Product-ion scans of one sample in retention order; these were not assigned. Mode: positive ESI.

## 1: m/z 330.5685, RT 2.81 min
mz = [134.065,144.049,148.042,162.060,163.063,190.055,192.038,202.021,208.065,210.048,220.032,228.058,229.160,236.028,238.042,246.010,254.037,256.053,264.022,282.032,283.034,300.040];
rel = [4,4,2,100,10,5,4,6,3,8,9,7,4,4,16,5,6,13,15,37,3,6];

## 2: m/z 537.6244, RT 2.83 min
mz = [162.059,163.062,190.054,191.058,208.065,209.068,236.042,246.011,256.053,264.021,282.032,283.035,300.042,453.063,454.066,455.068,471.072,472.076];
rel = [100,10,34,5,48,7,4,6,2,17,44,5,8,65,16,3,23,6];

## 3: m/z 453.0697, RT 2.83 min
mz = [86.102,87.106,110.078,120.086,129.107,132.108,136.080,162.060,163.064,188.076,190.053,199.187,208.064,238.042,245.190,246.017,246.193,256.052,264.021,282.032,283.034,300.040];
rel = [56,7,5,5,6,8,8,45,4,4,9,7,13,5,100,16,15,6,23,57,10,7];

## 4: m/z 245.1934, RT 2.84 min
mz = [69.077,84.086,86.102,87.102,116.054,130.071,132.105,134.064,136.079,144.049,155.122,162.059,192.038,202.021,208.031,209.099,210.050,218.016,220.032,228.058,236.029,238.043];
rel = [4,6,76,4,10,4,5,9,5,15,7,100,11,10,7,4,15,4,17,18,11,22];

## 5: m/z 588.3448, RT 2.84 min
mz = [86.102,130.055,147.081,162.059,198.091,199.185,201.091,208.065,218.118,227.179,234.128,284.201,305.149,311.174,329.185,344.158,353.221,362.170,371.230,424.258,442.267,588.336];
rel = [35,22,100,12,26,88,13,11,64,45,15,22,14,18,22,18,10,34,15,12,15,53];

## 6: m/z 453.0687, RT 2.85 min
mz = [84.087,86.102,110.076,120.086,129.106,132.107,136.080,156.082,162.060,163.063,166.092,190.056,199.186,208.066,230.118,238.040,245.190,246.016,246.192,256.055,264.023,282.032];
rel = [6,62,9,12,8,8,11,8,41,7,9,6,10,14,10,10,100,8,15,9,15,51];

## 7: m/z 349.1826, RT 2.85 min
mz = [86.102,103.060,109.081,110.074,120.086,121.089,124.045,130.092,131.087,134.064,135.059,136.080,151.092,162.060,166.090,177.107,180.071,195.080,196.101,221.096,257.116,289.142];
rel = [6,7,4,4,100,7,4,5,11,10,4,7,4,7,26,7,5,7,5,9,6,8];

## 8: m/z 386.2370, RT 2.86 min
mz = [70.071,72.087,83.065,84.087,95.066,110.076,111.078,112.092,120.086,129.107,130.091,136.080,156.081,157.081,162.060,171.152,255.152,338.215,340.226,341.222,342.242,384.217];
rel = [3,3,5,3,7,100,4,9,4,5,5,7,57,4,8,4,3,5,82,16,12,6];

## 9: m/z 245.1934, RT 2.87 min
mz = [69.076,70.069,84.087,86.102,87.105,102.097,110.076,112.118,116.054,123.125,130.092,132.106,134.066,144.050,162.059,192.033,209.101,210.046,218.018,220.033,228.058,238.041];
rel = [13,3,10,100,4,3,2,2,3,2,3,5,2,6,34,3,4,4,2,5,6,8];

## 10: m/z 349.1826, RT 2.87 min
mz = [72.087,86.102,103.060,120.086,121.089,124.044,128.076,130.090,131.054,131.088,134.064,136.080,150.063,162.061,166.091,171.154,177.107,180.071,195.081,221.097,257.116,289.142];
rel = [10,5,8,100,6,5,4,4,5,12,10,7,4,8,19,9,6,6,6,11,6,9];

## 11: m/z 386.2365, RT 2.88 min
mz = [84.087,86.102,95.066,110.076,112.093,120.085,129.108,132.086,136.081,147.117,156.081,159.094,162.060,164.075,170.065,187.146,255.145,338.209,340.226,341.229,342.241,384.216];
rel = [8,13,6,100,12,21,7,10,24,6,50,7,9,9,6,6,6,8,76,10,8,8];

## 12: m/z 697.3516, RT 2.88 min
mz = [162.060,166.092,177.105,180.072,190.055,195.079,208.065,221.095,245.154,257.114,267.101,289.143,290.145,299.124,317.135,342.168,343.173,374.192,493.285,612.289,665.313,694.371];
rel = [19,17,17,16,16,23,25,37,15,29,34,100,17,24,33,69,26,74,24,16,16,15];

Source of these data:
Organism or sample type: Mus musculus
Acquired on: impact
Preparation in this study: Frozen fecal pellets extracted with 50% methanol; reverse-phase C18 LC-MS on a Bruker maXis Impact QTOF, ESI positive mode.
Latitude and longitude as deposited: 32.84 N, 117.26 W
Method: LC-MS C18 positive ESI, maXis Impact
Time: day 64 post-infection
Health: Chagas disease (infected)
Extract: 50% methanol
Material: feces
Infection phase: post
Treatment: Trypanosoma cruzi infection (CL+Luc)
